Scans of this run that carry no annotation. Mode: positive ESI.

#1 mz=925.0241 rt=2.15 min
256.9631 = 5
545.9552 = 5
565.9537 = 7
677.9707 = 12
678.9782 = 5
789.9859 = 20
790.9792 = 5
922.0107 = 100
923.0066 = 35

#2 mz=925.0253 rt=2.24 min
321.9289 = 5
565.9581 = 6
677.9756 = 11
789.9881 = 12
790.9923 = 4
922.0094 = 100
923.0101 = 41

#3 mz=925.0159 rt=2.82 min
321.9275 = 6
341.9352 = 4
453.9524 = 5
565.9646 = 6
566.9495 = 4
657.9811 = 6
677.9753 = 12
678.9688 = 5
789.9858 = 17
790.9948 = 4
922.0128 = 100
923.0114 = 47

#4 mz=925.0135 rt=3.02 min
565.9660 = 4
677.9695 = 11
678.9763 = 6
789.9929 = 16
922.0098 = 100
923.0112 = 45

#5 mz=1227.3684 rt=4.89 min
140.0524 = 5
178.0659 = 6
222.0625 = 5
235.0815 = 4
258.3082 = 5
265.1148 = 5
286.0415 = 4
300.2962 = 5
300.7310 = 5
301.0709 = 100
302.0699 = 19
315.0876 = 5
531.2309 = 4
585.2281 = 4
683.1520 = 5
683.2053 = 9
686.1804 = 4
686.2534 = 5
705.1995 = 5
845.2526 = 16
846.2487 = 4
936.6113 = 5
981.3865 = 4
1042.9081 = 5

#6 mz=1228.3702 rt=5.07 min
221.0997 = 12
232.0641 = 12
286.0441 = 12
286.1366 = 12
301.0697 = 100
302.0644 = 27
303.0765 = 12
310.0769 = 9
416.8559 = 8
469.1429 = 8
504.2333 = 10
683.1997 = 15
684.2036 = 14
685.0969 = 12
749.3316 = 11
780.0914 = 12
845.2633 = 17
846.2419 = 5
863.5568 = 10
930.7613 = 12
944.0212 = 12
967.2597 = 8
978.5958 = 8
988.2264 = 9
1096.9397 = 8
1096.9924 = 10
1131.9745 = 9

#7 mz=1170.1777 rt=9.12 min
128.9588 = 7
128.9769 = 8
130.9942 = 7
132.9858 = 6
151.9765 = 7
160.9128 = 7
203.8043 = 11
215.0188 = 8
226.9446 = 8
227.1092 = 9
247.0741 = 7
249.0741 = 6
249.1819 = 100
250.1828 = 19
251.2084 = 11
294.1884 = 8
307.2236 = 7
418.8697 = 7
490.8791 = 6
587.6093 = 7
678.7090 = 9
796.2001 = 6
824.8082 = 7
826.7299 = 7
913.6260 = 6
916.1425 = 6
935.7164 = 8
940.1844 = 7
943.9785 = 14
944.6998 = 6
945.0035 = 8
946.0339 = 8
946.8727 = 7
947.2402 = 6

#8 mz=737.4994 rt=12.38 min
128.9589 = 9
158.9609 = 7
165.0367 = 12
197.9764 = 7
220.9341 = 10
226.9523 = 9
239.0932 = 8
262.9160 = 10
292.1133 = 7
292.9098 = 10
320.8765 = 8
341.1894 = 9
348.8457 = 10
364.3029 = 8
388.8329 = 7
395.3040 = 7
397.2414 = 6
399.1637 = 7
414.7983 = 7
445.8793 = 9
457.8396 = 8
467.2051 = 10
513.7935 = 7
518.3194 = 6
539.1187 = 8
547.2270 = 8
553.1092 = 7
557.4710 = 7
565.1193 = 6
603.3847 = 8
676.1194 = 6
677.5796 = 7
696.8687 = 8
725.6262 = 8
737.5060 = 100

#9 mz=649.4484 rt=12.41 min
120.9788 = 4
122.1089 = 4
147.8896 = 3
158.9620 = 3
162.9465 = 3
171.0661 = 4
183.1156 = 3
184.8930 = 4
241.9947 = 3
250.8741 = 3
252.8799 = 3
267.0726 = 3
276.7243 = 3
277.1748 = 3
315.8194 = 3
375.2098 = 4
385.1678 = 3
394.7301 = 4
395.0979 = 4
423.3337 = 3
437.3341 = 3
440.7288 = 3
464.9489 = 3
483.7788 = 3
515.9337 = 4
547.4035 = 3
552.3600 = 4
577.2485 = 3
578.0856 = 3
603.5162 = 3
613.4434 = 3
634.3875 = 3
635.9124 = 3
642.9116 = 3
649.4456 = 100

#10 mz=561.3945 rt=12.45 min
184.8821 = 6
226.9504 = 4
278.8209 = 4
288.9074 = 5
291.2022 = 4
315.9186 = 4
317.1828 = 5
334.2446 = 5
349.1914 = 4
358.1369 = 4
368.1803 = 5
373.3618 = 5
435.8289 = 6
460.1036 = 4
475.5275 = 4
479.0365 = 5
481.1429 = 5
530.5113 = 4
559.1639 = 4
559.5091 = 5
561.3949 = 100

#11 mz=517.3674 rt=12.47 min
158.9797 = 6
281.2324 = 4
290.2589 = 6
292.3038 = 5
297.7805 = 8
310.1577 = 5
311.2523 = 5
322.0470 = 4
352.7150 = 5
363.1793 = 5
364.3561 = 4
431.3221 = 5
433.9073 = 5
449.2816 = 7
483.9236 = 4
486.8707 = 7
514.4614 = 5
517.3694 = 100

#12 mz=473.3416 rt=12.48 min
134.9949 = 5
152.9966 = 7
158.9546 = 5
172.1169 = 5
222.0478 = 7
229.7445 = 7
236.1510 = 5
239.0871 = 9
251.0350 = 5
257.0465 = 6
307.1068 = 16
316.3044 = 6
325.1009 = 5
333.2873 = 6
363.1641 = 7
419.1225 = 6
430.0849 = 5
437.2803 = 6
441.3770 = 8
457.4181 = 8
465.8209 = 6
470.1696 = 7
473.3451 = 100

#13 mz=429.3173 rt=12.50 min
135.1128 = 8
158.0950 = 9
158.9661 = 6
172.1142 = 7
183.0834 = 8
185.1358 = 7
212.0668 = 8
246.9835 = 8
287.9171 = 6
311.3084 = 7
317.1297 = 6
332.0457 = 6
338.1447 = 5
371.1417 = 6
427.1757 = 6
429.3170 = 100

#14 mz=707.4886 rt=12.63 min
113.0994 = 3
130.9922 = 4
132.9884 = 3
161.0217 = 4
173.0113 = 3
199.1827 = 3
205.9099 = 3
211.2088 = 4
226.9498 = 4
233.1604 = 4
238.9090 = 3
252.8867 = 4
264.8692 = 4
265.1490 = 4
279.0674 = 3
297.0910 = 3
298.9155 = 4
348.7867 = 3
348.9131 = 3
371.1582 = 4
405.2394 = 3
426.3335 = 3
588.3151 = 3
589.3970 = 3
595.5636 = 3
596.4874 = 3
598.4236 = 4
615.8478 = 3
625.9949 = 3
634.4240 = 3
639.0646 = 3
639.3917 = 3
681.1601 = 3
698.2732 = 3
705.5269 = 4
707.4918 = 100

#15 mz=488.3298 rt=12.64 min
176.1671 = 14
194.9221 = 13
216.9234 = 19
226.9536 = 14
233.2029 = 13
259.1765 = 11
307.8594 = 11
358.9969 = 11
390.9439 = 11
400.3780 = 10
419.3432 = 10
421.2569 = 16
448.3293 = 14
481.2659 = 13
485.2738 = 10
486.1169 = 12
486.2900 = 11
488.3359 = 100

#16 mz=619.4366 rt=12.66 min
177.0851 = 2
277.7226 = 3
298.9053 = 2
301.1220 = 2
323.1666 = 2
334.3134 = 3
349.9848 = 2
354.3736 = 2
381.0939 = 3
391.1803 = 2
396.3066 = 2
401.1831 = 2
422.4099 = 2
427.3906 = 2
430.9117 = 2
452.4225 = 2
492.7121 = 2
515.8764 = 3
525.6187 = 2
535.9910 = 2
541.1412 = 2
571.2928 = 2
585.5043 = 2
596.7017 = 2
598.4045 = 2
600.4024 = 2
608.9035 = 3
610.8597 = 2
616.5744 = 4
617.3943 = 2
619.4402 = 100

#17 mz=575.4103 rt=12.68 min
129.9828 = 3
135.1524 = 2
158.9650 = 3
173.0952 = 3
191.0238 = 2
284.1577 = 2
284.8896 = 2
366.4074 = 2
371.1545 = 2
372.1709 = 2
374.1938 = 2
403.3108 = 2
411.1670 = 2
431.4159 = 2
444.8217 = 2
450.2576 = 2
450.7899 = 3
458.9229 = 2
460.9290 = 2
464.2080 = 2
487.3062 = 3
504.2300 = 2
505.4598 = 2
518.0712 = 2
541.8452 = 3
557.2701 = 2
572.8734 = 2
573.1021 = 3
573.3580 = 1
573.8313 = 2
575.4104 = 100

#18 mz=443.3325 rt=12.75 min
186.1826 = 10
252.2284 = 6
254.9065 = 5
278.1832 = 5
311.2907 = 6
325.2444 = 6
328.1763 = 6
338.1263 = 6
371.3147 = 9
375.3218 = 6
397.7253 = 6
429.1772 = 5
443.3322 = 100

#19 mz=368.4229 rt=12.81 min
115.1318 = 7
156.1416 = 7
164.1250 = 8
189.1491 = 6
242.9401 = 6
262.1484 = 7
275.2135 = 9
294.2568 = 7
308.3061 = 6
324.3369 = 6
341.1599 = 7
368.4223 = 100

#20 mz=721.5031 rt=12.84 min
125.0581 = 3
129.9864 = 4
146.0942 = 3
158.9609 = 7
172.8721 = 3
197.9649 = 4
200.9670 = 3
216.9257 = 4
226.9506 = 6
242.9181 = 3
248.8572 = 4
251.7605 = 3
267.9774 = 4
286.1834 = 3
317.1221 = 4
336.9047 = 4
350.8740 = 3
371.1623 = 11
372.1637 = 4
391.2458 = 3
399.1790 = 4
403.2174 = 4
409.2386 = 3
470.9244 = 3
478.1737 = 3
504.4695 = 4
527.3796 = 3
559.6621 = 3
581.2622 = 4
632.9641 = 4
656.9319 = 3
685.2992 = 4
687.4423 = 5
712.8731 = 4
718.8907 = 3
721.5029 = 100

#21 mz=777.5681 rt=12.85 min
134.0205 = 11
158.9614 = 13
174.9324 = 8
221.1231 = 8
226.9484 = 8
242.9274 = 7
265.9547 = 8
279.7319 = 10
301.1451 = 9
302.9750 = 7
353.0808 = 9
371.1580 = 18
372.1705 = 9
386.9390 = 8
439.1421 = 13
439.1837 = 10
443.1007 = 8
446.1897 = 11
469.9056 = 8
496.7965 = 13
500.3296 = 8
507.1238 = 12
549.4399 = 11
565.5396 = 9
608.6410 = 7
649.1957 = 10
658.5193 = 13
689.9285 = 8
775.5222 = 8
777.5668 = 100

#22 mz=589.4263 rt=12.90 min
121.0249 = 3
184.8923 = 2
190.9162 = 3
235.2008 = 2
251.1645 = 2
257.1423 = 4
287.1848 = 2
294.9061 = 3
298.1620 = 2
309.3541 = 4
320.8588 = 2
344.9756 = 2
354.7365 = 2
360.1023 = 2
363.3615 = 2
385.2620 = 3
433.2444 = 3
439.0428 = 2
452.2821 = 2
459.1183 = 3
461.1676 = 4
461.3258 = 2
461.4369 = 2
467.8121 = 3
497.4010 = 3
497.7695 = 2
534.8987 = 2
548.1728 = 2
548.7507 = 2
555.3398 = 3
555.3705 = 3
555.8699 = 4
567.2460 = 3
586.3658 = 3
587.5434 = 10
589.4273 = 100

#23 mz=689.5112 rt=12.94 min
104.9765 = 9
128.9453 = 7
135.1198 = 6
158.9641 = 7
175.9504 = 10
226.9518 = 7
255.2372 = 9
285.2487 = 8
297.2691 = 6
319.2245 = 6
320.2316 = 9
331.2521 = 7
351.2774 = 7
404.8921 = 6
431.9155 = 10
432.9378 = 6
448.8515 = 8
487.2175 = 7
502.8714 = 8
515.3603 = 7
526.1655 = 6
527.0059 = 12
537.1335 = 10
563.3513 = 9
592.8950 = 8
604.3728 = 8
610.4111 = 6
619.3490 = 8
619.4382 = 7
686.4096 = 6
686.4681 = 11
687.3496 = 7
687.4777 = 10
689.5201 = 100

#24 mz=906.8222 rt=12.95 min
103.9837 = 5
129.9825 = 7
148.9640 = 7
158.9642 = 28
190.9794 = 7
191.0262 = 6
226.9512 = 100
235.2649 = 6
257.1391 = 6
271.8921 = 8
283.2521 = 8
294.9378 = 8
297.7875 = 6
329.2508 = 12
329.8156 = 6
350.8821 = 6
362.9272 = 20
363.9187 = 7
369.3042 = 6
371.1731 = 5
372.1515 = 8
372.7008 = 6
385.1643 = 6
430.9067 = 15
466.3366 = 7
469.9152 = 5
491.3338 = 9
499.3471 = 5
503.3088 = 6
546.1940 = 6
602.3195 = 6
635.8578 = 7
702.8239 = 6
733.5938 = 6
874.0584 = 6
874.5503 = 7

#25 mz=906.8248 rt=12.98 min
108.9512 = 12
135.0018 = 10
135.9540 = 8
156.1367 = 9
158.9655 = 13
197.1512 = 9
200.9589 = 12
226.9509 = 100
227.9575 = 11
228.9578 = 17
265.9486 = 9
294.9421 = 11
341.2079 = 12
342.1165 = 9
362.9265 = 43
371.1807 = 8
398.2100 = 9
430.9128 = 34
431.9155 = 12
469.2122 = 10
472.9359 = 11
474.9030 = 8
490.4475 = 9
509.2022 = 8
566.8779 = 10
603.1795 = 8
634.8745 = 8
636.9122 = 9
747.3665 = 8
760.4658 = 8
771.8642 = 9
836.9255 = 9
864.7158 = 8
873.1407 = 12
875.5125 = 8
904.0266 = 11

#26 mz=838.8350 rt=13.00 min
158.9644 = 26
177.1405 = 6
191.0290 = 8
214.8732 = 7
215.9862 = 8
226.9026 = 7
226.9514 = 100
227.9575 = 11
234.8866 = 8
265.9715 = 7
266.8681 = 7
287.9815 = 6
294.9415 = 12
298.0521 = 7
322.1936 = 7
326.1930 = 6
359.8908 = 7
362.7624 = 6
362.9247 = 28
364.9378 = 7
388.8724 = 6
412.9805 = 6
413.2596 = 8
430.9070 = 13
457.8399 = 6
465.2285 = 6
478.2140 = 8
577.1488 = 8
582.3965 = 8
598.9296 = 6
601.3773 = 7
635.4565 = 6
702.8438 = 6
773.6682 = 7
791.5634 = 6
806.0109 = 8

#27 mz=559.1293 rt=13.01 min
198.1334 = 4
216.9203 = 3
275.1378 = 3
318.9188 = 3
320.1462 = 2
327.2363 = 3
332.1983 = 3
391.0026 = 3
416.7669 = 3
429.3796 = 3
453.1249 = 2
457.7973 = 3
467.3430 = 2
469.9153 = 3
473.1827 = 2
485.1068 = 3
490.4432 = 3
493.5865 = 2
494.4271 = 2
496.7267 = 3
508.5738 = 3
513.9697 = 3
527.3442 = 3
528.6155 = 3
534.1073 = 3
543.3882 = 2
544.7903 = 2
545.0040 = 2
554.1351 = 3
555.4993 = 2
557.4348 = 3
559.1303 = 100

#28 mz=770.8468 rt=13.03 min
123.9102 = 8
128.9543 = 8
144.9324 = 9
158.9636 = 35
197.9680 = 7
210.9929 = 9
214.9869 = 10
226.9510 = 100
227.9607 = 13
228.9516 = 8
252.8801 = 9
265.9583 = 8
283.2620 = 12
294.1101 = 8
294.9414 = 7
295.0976 = 8
301.2008 = 10
362.9231 = 11
364.9109 = 8
370.8701 = 8
383.2837 = 7
430.8365 = 8
431.9319 = 8
458.3763 = 9
469.9193 = 8
516.3411 = 7
567.0135 = 7
672.4344 = 8
674.2679 = 7
685.6285 = 8
704.0114 = 9
723.9918 = 7
736.9774 = 9
738.9996 = 9
767.5458 = 7
768.7374 = 7

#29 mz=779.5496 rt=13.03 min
121.0643 = 8
129.9870 = 14
130.9874 = 10
226.9520 = 47
239.9648 = 11
255.1227 = 8
265.9616 = 17
307.8974 = 10
371.1597 = 8
381.1436 = 9
435.2558 = 11
437.1868 = 13
439.1454 = 15
448.8767 = 8
458.0611 = 8
468.2166 = 8
480.3226 = 8
482.5760 = 11
552.4868 = 7
555.8978 = 9
574.3165 = 8
582.3625 = 11
605.4447 = 8
660.8361 = 9
663.9249 = 8
680.4269 = 7
694.4224 = 9
694.9417 = 8
713.5067 = 8
715.5338 = 9
734.5264 = 7
747.9976 = 10
768.3346 = 9
775.1853 = 8
777.5228 = 8
779.5496 = 100

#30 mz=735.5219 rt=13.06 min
95.0841 = 7
158.9706 = 21
159.1605 = 8
162.9365 = 7
171.1209 = 7
211.1405 = 11
217.0845 = 7
219.1686 = 8
226.9502 = 39
246.0992 = 8
257.9297 = 7
294.9418 = 7
320.8624 = 7
336.9309 = 7
359.9247 = 8
362.9301 = 8
363.2591 = 9
430.9105 = 13
435.2352 = 9
467.2005 = 8
473.9276 = 7
524.8514 = 8
558.6136 = 7
569.1484 = 7
601.4991 = 7
602.5345 = 7
650.4095 = 8
661.8293 = 9
670.4645 = 7
671.5317 = 6
687.1149 = 9
711.3501 = 7
729.6530 = 7
732.4190 = 8
733.6962 = 8
735.5242 = 100

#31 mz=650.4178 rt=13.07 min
137.9594 = 10
158.9599 = 14
175.0249 = 9
179.8607 = 8
193.0839 = 7
226.9480 = 16
244.9733 = 7
264.8916 = 7
270.3289 = 8
270.9674 = 10
336.9236 = 8
357.1961 = 7
375.9161 = 7
397.0630 = 8
423.1581 = 9
427.3322 = 6
443.3111 = 7
447.9201 = 8
463.3457 = 9
487.6701 = 6
493.1974 = 6
510.3122 = 6
537.2581 = 8
538.6383 = 6
542.7202 = 7
559.3430 = 6
606.4199 = 9
607.3220 = 7
617.5176 = 7
625.3569 = 9
629.0555 = 11
647.4737 = 76
647.7980 = 9
648.4759 = 39
648.8774 = 7
650.4214 = 100

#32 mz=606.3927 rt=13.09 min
123.0788 = 7
129.9895 = 5
130.0349 = 5
139.1474 = 4
158.9633 = 9
163.9418 = 5
188.1053 = 5
200.9548 = 10
211.2044 = 5
221.0912 = 7
226.9510 = 12
238.7460 = 4
252.8710 = 5
265.9635 = 8
266.9627 = 5
270.2409 = 4
270.9710 = 5
283.2677 = 5
301.3084 = 5
329.2379 = 7
336.9276 = 7
347.1717 = 5
371.1083 = 4
435.2482 = 4
477.2574 = 4
514.3764 = 5
537.1849 = 6
545.5344 = 7
554.3418 = 6
582.7477 = 5
598.5211 = 5
601.4838 = 5
603.4438 = 47
604.4441 = 57
604.5966 = 6
606.3951 = 100

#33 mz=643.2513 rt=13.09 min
95.0843 = 9
121.0141 = 8
122.9971 = 8
134.8402 = 9
158.9724 = 11
254.1259 = 8
255.2330 = 8
275.0852 = 8
283.2577 = 21
284.2672 = 10
301.2108 = 14
302.2039 = 8
316.2872 = 11
369.1823 = 8
373.3047 = 12
392.1964 = 9
402.3478 = 9
437.1787 = 8
539.3876 = 8
571.6589 = 9
585.3692 = 8
599.5246 = 9
605.8669 = 9
606.2001 = 9
606.3860 = 21
606.8997 = 11
607.4026 = 19
607.9017 = 10
608.4023 = 8
609.1439 = 8
609.8023 = 9
618.9338 = 8
640.4340 = 8
640.8992 = 11
641.6003 = 13
643.2559 = 100

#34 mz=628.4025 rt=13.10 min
118.0720 = 12
133.0825 = 10
135.0043 = 12
218.9302 = 10
226.9549 = 10
231.1135 = 8
255.1708 = 10
261.1187 = 12
293.2135 = 8
299.1461 = 11
310.3334 = 10
311.1614 = 10
327.1970 = 8
333.2261 = 10
335.2201 = 10
340.3612 = 15
352.2522 = 8
367.2764 = 11
381.8206 = 8
423.3470 = 10
428.1602 = 9
461.3690 = 9
471.3233 = 9
475.1682 = 9
490.3335 = 14
559.1220 = 9
560.1537 = 8
561.1622 = 15
562.8797 = 10
564.3162 = 10
589.3632 = 9
625.7908 = 9
626.4230 = 11
626.5335 = 8
626.9016 = 13
628.4102 = 100

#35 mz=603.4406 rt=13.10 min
102.9695 = 2
129.9850 = 2
180.1600 = 2
193.0730 = 3
194.9943 = 2
195.1361 = 2
196.9782 = 2
198.9778 = 2
242.9561 = 2
263.9663 = 3
281.1060 = 3
293.2033 = 2
325.2127 = 2
358.2958 = 3
370.3189 = 2
404.9550 = 2
433.2780 = 2
437.0272 = 2
451.8044 = 3
471.3233 = 2
504.0957 = 2
507.9820 = 2
512.5002 = 2
540.1459 = 2
559.2731 = 2
567.6591 = 2
570.2084 = 2
584.6760 = 2
589.9190 = 2
594.7932 = 2
596.7451 = 2
600.5510 = 2
601.4590 = 10
601.5686 = 3
603.4413 = 100

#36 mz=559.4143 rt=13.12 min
120.0550 = 3
144.0762 = 2
231.0895 = 2
242.2216 = 3
300.2593 = 2
301.2123 = 12
302.1960 = 3
302.2176 = 3
374.3749 = 3
383.1794 = 3
411.0016 = 3
425.9312 = 2
454.9918 = 3
512.7035 = 3
514.9051 = 3
516.3287 = 2
541.2849 = 2
554.9610 = 2
557.3156 = 2
557.4410 = 9
557.9000 = 2
559.4182 = 100

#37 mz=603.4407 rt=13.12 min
129.9875 = 6
158.9630 = 3
185.8927 = 4
213.8479 = 4
226.9543 = 4
228.9915 = 5
230.0378 = 4
247.0123 = 4
249.0843 = 4
253.0231 = 3
259.9078 = 4
265.9617 = 6
296.2891 = 5
301.2154 = 4
303.2153 = 4
418.6877 = 4
418.9280 = 4
432.2805 = 4
438.1725 = 3
558.3091 = 3
559.9280 = 4
572.0783 = 6
598.5460 = 3
603.4413 = 100

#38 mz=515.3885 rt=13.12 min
108.9452 = 4
135.0044 = 3
158.9450 = 5
185.8872 = 4
221.1181 = 3
230.0861 = 3
242.9221 = 4
269.7866 = 3
284.8427 = 4
293.2104 = 3
305.1558 = 3
362.6531 = 3
371.1892 = 4
390.2008 = 4
399.3198 = 4
419.7513 = 3
447.8199 = 7
457.2361 = 3
474.3143 = 3
512.2709 = 3
513.3373 = 4
513.4133 = 30
515.3904 = 100

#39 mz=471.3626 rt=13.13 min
116.0565 = 7
117.0557 = 6
157.8753 = 6
162.1198 = 6
172.1131 = 11
181.9223 = 6
200.9452 = 6
204.0920 = 7
229.1391 = 6
232.8537 = 5
279.1209 = 8
293.9777 = 8
310.1619 = 6
316.1742 = 6
318.9087 = 7
330.8726 = 6
412.9893 = 6
458.1261 = 7
469.3884 = 31
471.3665 = 100

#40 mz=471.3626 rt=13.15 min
111.0851 = 2
116.0514 = 3
122.0896 = 3
130.9856 = 3
172.1204 = 4
184.8899 = 3
200.9526 = 3
228.9556 = 2
237.8616 = 2
281.1132 = 3
286.3297 = 2
315.1031 = 2
331.3944 = 2
367.4373 = 2
386.7061 = 3
401.8019 = 2
424.2820 = 2
428.3010 = 2
440.4925 = 3
448.3681 = 3
451.2005 = 3
452.1099 = 2
452.8381 = 3
464.8908 = 2
466.4284 = 3
469.3301 = 3
469.3828 = 10
471.3672 = 100

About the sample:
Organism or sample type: Psychotria deflexa
Instrument: impact
Preparation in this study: Plant extracts analysed at 10x, 20x or 100x dilution by LC-MS/MS on a Bruker impact QTOF.
Material: plant extract
Dose: 100x dilution
Dataset: Psychotria Plant Extracts
MassIVE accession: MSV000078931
